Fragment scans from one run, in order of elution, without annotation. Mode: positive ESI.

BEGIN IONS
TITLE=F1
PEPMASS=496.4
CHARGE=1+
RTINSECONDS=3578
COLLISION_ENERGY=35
283.1 999
478.9 938
END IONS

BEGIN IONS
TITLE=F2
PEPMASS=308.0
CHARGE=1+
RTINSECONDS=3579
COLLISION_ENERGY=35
174.9 22
180.0 28
201.8 109
207.9 34
208.9 50
243.9 495
245.0 74
265.8 356
279.8 825
290.1 69
307.9 999
END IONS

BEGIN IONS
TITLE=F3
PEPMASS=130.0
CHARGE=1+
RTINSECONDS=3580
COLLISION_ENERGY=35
83.9 279
129.8 999
END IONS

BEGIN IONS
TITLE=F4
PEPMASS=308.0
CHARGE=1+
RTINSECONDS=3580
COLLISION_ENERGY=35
174.8 16
201.9 131
207.9 29
209.0 38
237.9 16
243.9 450
245.0 58
265.8 362
279.9 778
280.9 20
289.3 21
290.1 85
307.9 999
END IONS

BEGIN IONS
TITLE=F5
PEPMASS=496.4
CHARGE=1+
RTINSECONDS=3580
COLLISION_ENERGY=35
283.1 999
479.0 942
END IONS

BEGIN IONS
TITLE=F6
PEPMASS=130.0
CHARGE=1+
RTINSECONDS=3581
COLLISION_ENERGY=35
83.8 268
101.9 8
129.9 999
END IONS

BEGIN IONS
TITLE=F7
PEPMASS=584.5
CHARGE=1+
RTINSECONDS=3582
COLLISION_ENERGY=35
177.0 24
283.2 21
371.1 999
566.4 24
567.2 253
END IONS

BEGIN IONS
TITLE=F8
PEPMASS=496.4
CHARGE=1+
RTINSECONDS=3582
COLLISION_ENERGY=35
283.1 999
478.9 968
END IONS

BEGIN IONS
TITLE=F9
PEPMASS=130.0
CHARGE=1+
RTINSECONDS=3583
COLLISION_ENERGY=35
83.8 255
101.9 7
129.8 999
END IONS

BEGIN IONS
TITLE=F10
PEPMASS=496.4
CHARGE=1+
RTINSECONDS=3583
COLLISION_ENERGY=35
283.1 990
479.0 999
END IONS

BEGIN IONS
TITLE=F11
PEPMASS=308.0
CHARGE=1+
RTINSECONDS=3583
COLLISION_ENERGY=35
174.8 19
201.8 118
208.0 42
209.0 26
243.9 422
245.0 48
265.8 328
279.9 806
290.0 73
291.1 20
307.9 999
END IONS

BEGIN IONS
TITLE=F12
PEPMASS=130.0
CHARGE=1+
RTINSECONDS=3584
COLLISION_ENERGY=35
83.8 277
129.8 999
END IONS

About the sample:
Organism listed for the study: Solanum lycopersicum
MS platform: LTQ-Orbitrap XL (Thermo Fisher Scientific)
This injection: isolate: KTP001; tissue: fruit; dev stage: stage 4 fruit; organism: Solanum lycopersicum
Project: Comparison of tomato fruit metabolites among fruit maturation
